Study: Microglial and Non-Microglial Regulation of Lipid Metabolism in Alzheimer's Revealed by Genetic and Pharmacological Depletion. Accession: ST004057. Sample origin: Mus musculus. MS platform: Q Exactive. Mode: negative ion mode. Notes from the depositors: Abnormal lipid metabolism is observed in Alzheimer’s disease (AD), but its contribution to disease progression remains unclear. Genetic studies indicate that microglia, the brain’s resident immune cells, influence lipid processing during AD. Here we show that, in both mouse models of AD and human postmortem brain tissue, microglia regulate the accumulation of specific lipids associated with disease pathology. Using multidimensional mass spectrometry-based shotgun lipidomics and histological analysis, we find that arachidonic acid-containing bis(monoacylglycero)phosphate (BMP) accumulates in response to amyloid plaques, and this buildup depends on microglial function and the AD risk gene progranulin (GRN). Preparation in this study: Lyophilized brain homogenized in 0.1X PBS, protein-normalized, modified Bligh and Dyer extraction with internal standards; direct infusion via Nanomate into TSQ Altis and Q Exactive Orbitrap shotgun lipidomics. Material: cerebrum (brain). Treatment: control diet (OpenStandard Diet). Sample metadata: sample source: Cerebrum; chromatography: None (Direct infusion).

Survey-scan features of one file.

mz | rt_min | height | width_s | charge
850.927 | 2.93 | 3.4e4 | 3 | -
601.258 | 2.93 | 3.3e4 | 7 | -
745.556 | 2.93 | 3.2e4 | 8 | -
779.560 | 2.93 | 3.1e4 | 8 | -
907.530 | 2.93 | 3.0e4 | 5 | -
723.476 | 2.94 | 3.3e4 | 12 | -
880.568 | 2.95 | 3.3e4 | 12 | -
782.495 | 2.97 | 3.3e4 | 16 | -
752.011 | 2.98 | 4.1e4 | 10 | -
834.946 | 2.99 | 3.1e4 | 21 | -
710.444 | 3.00 | 4.5e4 | 4 | -
766.394 | 3.00 | 3.5e4 | 35 | -
911.558 | 3.00 | 2.9e4 | 5 | -
658.949 | 3.01 | 3.7e4 | 5 | -
670.958 | 3.01 | 3.3e4 | 4 | -
779.576 | 3.01 | 3.2e4 | 8 | -
602.507 | 3.01 | 3.1e4 | 15 | -
581.513 | 3.01 | 3.0e4 | 12 | -
684.943 | 3.02 | 3.4e4 | 5 | -
608.459 | 3.02 | 3.3e4 | 20 | -
599.423 | 3.03 | 3.3e4 | 32 | -
809.571 | 3.04 | 3.2e4 | 9 | -
762.999 | 3.04 | 3.0e4 | 11 | -
812.537 | 3.05 | 1.0e5 | 27 | -
861.942 | 3.05 | 3.2e4 | 9 | -
557.308 | 3.06 | 2.9e4 | 9 | -
759.977 | 3.07 | 3.1e4 | 6 | -
964.865 | 3.07 | 3.0e4 | 2 | -
564.534 | 3.07 | 3.0e4 | 12 | -
781.531 | 3.07 | 3.0e4 | 3 | -
743.540 | 3.08 | 4.0e4 | 26 | -
704.958 | 3.09 | 3.2e4 | 38 | -
599.526 | 3.09 | 3.2e4 | 8 | -
717.524 | 3.09 | 3.0e4 | 7 | -
588.301 | 3.11 | 3.1e4 | 7 | -
824.935 | 3.11 | 3.9e4 | 7 | -
874.927 | 3.11 | 3.5e4 | 12 | -
553.185 | 3.11 | 3.3e4 | 31 | -
720.953 | 3.11 | 3.2e4 | 4 | -
774.496 | 3.12 | 5.1e4 | 17 | -
834.484 | 3.12 | 4.1e4 | 8 | -
770.503 | 3.12 | 3.9e4 | 9 | -
623.465 | 3.12 | 3.4e4 | 21 | -
880.507 | 3.12 | 3.3e4 | 18 | -
888.847 | 3.12 | 3.3e4 | 6 | -
759.534 | 3.12 | 3.1e4 | 8 | -
861.592 | 3.12 | 3.0e4 | 10 | -
639.460 | 3.12 | 2.9e4 | 13 | -
658.442 | 3.12 | 2.9e4 | 6 | -
680.955 | 3.13 | 3.8e4 | 21 | -
809.430 | 3.14 | 4.2e4 | 9 | -
759.977 | 3.15 | 3.4e4 | 5 | -
691.943 | 3.16 | 5.2e4 | 6 | -
601.258 | 3.17 | 3.1e4 | 12 | -
876.428 | 3.17 | 4.3e4 | 6 | -
742.955 | 3.17 | 3.6e4 | 12 | -
634.946 | 3.17 | 3.2e4 | 10 | -
959.923 | 3.17 | 3.1e4 | 10 | -
688.390 | 3.17 | 3.0e4 | 13 | -
821.543 | 3.17 | 3.0e4 | 4 | -
591.949 | 3.18 | 3.9e4 | 12 | -
738.958 | 3.19 | 3.8e4 | 8 | -
564.534 | 3.19 | 2.9e4 | 14 | -
667.942 | 3.20 | 4.0e4 | 6 | -
827.941 | 3.20 | 3.6e4 | 16 | -
713.993 | 3.20 | 3.3e4 | 12 | -
660.446 | 3.22 | 4.6e4 | 10 | -
888.479 | 3.22 | 3.0e4 | 7 | -
843.432 | 3.23 | 3.8e4 | 20 | -
712.483 | 3.23 | 3.0e4 | 4 | -
782.495 | 3.24 | 3.7e4 | 12 | -
862.650 | 3.24 | 3.0e4 | 3 | -
691.943 | 3.26 | 3.8e4 | 6 | -
657.532 | 3.26 | 3.2e4 | 13 | -
834.484 | 3.27 | 3.9e4 | 3 | -
768.544 | 3.27 | 3.5e4 | 8 | -
720.401 | 3.27 | 3.5e4 | 35 | -
862.555 | 3.27 | 3.2e4 | 16 | -
998.867 | 3.27 | 3.0e4 | 13 | -
741.939 | 3.27 | 2.9e4 | 16 | -
762.999 | 3.28 | 3.2e4 | 20 | -
552.191 | 3.28 | 3.0e4 | 25 | -
717.938 | 3.29 | 3.4e4 | 6 | -
860.635 | 3.30 | 3.4e4 | 14 | -
708.936 | 3.31 | 3.0e4 | 7 | -
812.541 | 3.31 | 7.1e4 | 15 | -
826.513 | 3.31 | 4.7e4 | 12 | -
721.520 | 3.31 | 4.1e4 | 15 | -
832.605 | 3.31 | 4.0e4 | 13 | -
617.945 | 3.31 | 3.7e4 | 26 | -
557.308 | 3.31 | 3.5e4 | 26 | -
779.561 | 3.31 | 3.1e4 | 30 | -
855.499 | 3.31 | 3.1e4 | 43 | -
639.460 | 3.31 | 3.0e4 | 6 | -
861.942 | 3.32 | 3.6e4 | 44 | -
823.529 | 3.32 | 3.6e4 | 20 | -
593.448 | 3.32 | 3.2e4 | 12 | -
700.498 | 3.33 | 3.2e4 | 31 | -
591.949 | 3.33 | 3.2e4 | 14 | -
809.431 | 3.34 | 3.0e4 | 4 | -
807.533 | 3.35 | 4.2e4 | 28 | -
959.922 | 3.38 | 2.9e4 | 4 | -
791.936 | 3.39 | 3.3e4 | 3 | -
892.642 | 3.39 | 3.3e4 | 5 | -
984.936 | 3.39 | 2.9e4 | 7 | -
812.537 | 3.43 | 8.1e4 | 15 | -
726.438 | 3.43 | 3.9e4 | 15 | -
610.449 | 3.43 | 3.8e4 | 14 | -
624.299 | 3.43 | 3.7e4 | 17 | -
798.643 | 3.43 | 3.3e4 | 15 | -
552.271 | 3.43 | 3.2e4 | 18 | -
608.950 | 3.44 | 4.4e4 | 7 | -
784.484 | 3.44 | 4.4e4 | 17 | -
575.268 | 3.44 | 3.3e4 | 35 | -
588.301 | 3.44 | 3.2e4 | 16 | -
564.534 | 3.44 | 3.1e4 | 14 | -
734.970 | 3.44 | 3.0e4 | 9 | -
756.935 | 3.44 | 2.9e4 | 8 | -
838.539 | 3.45 | 3.7e4 | 5 | -
763.300 | 3.45 | 3.3e4 | 9 | -
728.511 | 3.45 | 3.2e4 | 4 | -
776.435 | 3.45 | 5.1e4 | 9 | -
738.958 | 3.45 | 4.2e4 | 8 | -
601.514 | 3.45 | 3.9e4 | 30 | -
608.459 | 3.45 | 3.4e4 | 20 | -
639.461 | 3.45 | 3.3e4 | 4 | -
623.465 | 3.45 | 3.2e4 | 16 | -
724.430 | 3.45 | 3.1e4 | 12 | -
845.563 | 3.45 | 3.1e4 | 10 | -
784.985 | 3.46 | 4.1e4 | 5 | -
678.402 | 3.46 | 3.3e4 | 12 | -
759.534 | 3.46 | 3.2e4 | 21 | -
680.955 | 3.47 | 2.9e4 | 6 | -
693.443 | 3.48 | 3.1e4 | 3 | -
884.598 | 3.49 | 3.4e4 | 16 | -
959.420 | 3.49 | 3.0e4 | 6 | -
862.651 | 3.50 | 3.1e4 | 9 | -
590.949 | 3.51 | 3.3e4 | 24 | -
584.355 | 3.51 | 3.0e4 | 10 | -
676.441 | 3.52 | 3.3e4 | 10 | -
780.529 | 3.52 | 3.1e4 | 8 | -
781.518 | 3.52 | 3.0e4 | 9 | -
657.532 | 3.53 | 3.1e4 | 11 | -
859.930 | 3.56 | 3.7e4 | 20 | -
841.925 | 3.57 | 2.9e4 | 4 | -
759.977 | 3.58 | 3.6e4 | 4 | -
807.548 | 3.58 | 3.4e4 | 6 | -
827.941 | 3.58 | 3.4e4 | 5 | -
576.469 | 3.58 | 3.1e4 | 4 | -
581.512 | 3.58 | 3.0e4 | 14 | -
691.943 | 3.58 | 2.9e4 | 15 | -
788.522 | 3.59 | 4.7e4 | 20 | -
834.946 | 3.59 | 4.5e4 | 12 | -
625.292 | 3.59 | 3.2e4 | 5 | -
891.922 | 3.60 | 3.9e4 | 15 | -
862.651 | 3.60 | 3.0e4 | 3 | -
601.258 | 3.60 | 3.0e4 | 21 | -
708.935 | 3.61 | 3.2e4 | 19 | -
802.956 | 3.62 | 4.0e4 | 52 | -
948.859 | 3.62 | 4.0e4 | 55 | -
602.251 | 3.62 | 3.5e4 | 16 | -
807.533 | 3.62 | 3.0e4 | 5 | -
782.495 | 3.63 | 4.1e4 | 11 | -
768.544 | 3.63 | 4.0e4 | 6 | -
888.479 | 3.63 | 3.0e4 | 14 | -
780.529 | 3.63 | 2.9e4 | 4 | -
902.951 | 3.64 | 3.0e4 | 4 | -
740.007 | 3.65 | 3.3e4 | 4 | -
998.866 | 3.66 | 2.9e4 | 5 | -
713.993 | 3.68 | 4.4e4 | 4 | -
834.485 | 3.68 | 3.7e4 | 7 | 1
743.540 | 3.68 | 3.3e4 | 9 | -
717.524 | 3.68 | 3.0e4 | 4 | -
756.934 | 3.69 | 3.0e4 | 9 | -
584.949 | 3.69 | 3.0e4 | 6 | -
974.916 | 3.70 | 3.0e4 | 5 | -
926.424 | 3.71 | 3.4e4 | 14 | -
827.941 | 3.71 | 3.3e4 | 13 | -
776.435 | 3.72 | 3.3e4 | 7 | -
834.581 | 3.72 | 1.3e5 | 83 | -
565.281 | 3.72 | 3.0e4 | 8 | -
776.557 | 3.73 | 6.4e4 | 10 | -
834.559 | 3.73 | 5.5e4 | 4 | -
660.446 | 3.73 | 3.6e4 | 9 | -
720.400 | 3.73 | 3.1e4 | 7 | -
729.560 | 3.73 | 3.0e4 | 39 | -
909.926 | 3.74 | 3.3e4 | 3 | -
964.865 | 3.74 | 3.1e4 | 34 | -
759.977 | 3.75 | 3.6e4 | 13 | -
779.576 | 3.75 | 3.2e4 | 34 | -
734.970 | 3.77 | 3.3e4 | 4 | -
608.459 | 3.78 | 3.1e4 | 3 | -
708.934 | 3.80 | 4.0e4 | 7 | -
740.007 | 3.80 | 3.8e4 | 9 | -
623.465 | 3.80 | 3.6e4 | 6 | -
917.852 | 3.80 | 3.4e4 | 18 | -
998.867 | 3.80 | 3.3e4 | 14 | -
591.475 | 3.80 | 3.3e4 | 32 | -
657.532 | 3.80 | 3.2e4 | 15 | -
860.541 | 3.80 | 3.1e4 | 12 | -
814.593 | 3.81 | 3.3e4 | 8 | -
585.471 | 3.81 | 3.0e4 | 6 | -
567.533 | 3.81 | 3.0e4 | 12 | -
602.507 | 3.82 | 3.2e4 | 10 | -
841.926 | 3.82 | 3.0e4 | 11 | -
713.993 | 3.82 | 3.0e4 | 7 | -
956.920 | 3.83 | 2.9e4 | 9 | -
914.465 | 3.83 | 2.9e4 | 6 | -
682.475 | 3.85 | 3.1e4 | 4 | -
608.950 | 3.86 | 3.4e4 | 4 | -
602.251 | 3.89 | 3.9e4 | 6 | -
630.375 | 3.89 | 3.0e4 | 7 | -
779.560 | 3.89 | 2.9e4 | 9 | -
720.953 | 3.90 | 3.6e4 | 5 | -
782.495 | 3.90 | 3.5e4 | 10 | -
624.299 | 3.90 | 3.3e4 | 8 | -
720.470 | 3.91 | 3.8e4 | 35 | -
607.470 | 3.91 | 3.7e4 | 11 | -
774.496 | 3.93 | 3.5e4 | 6 | -
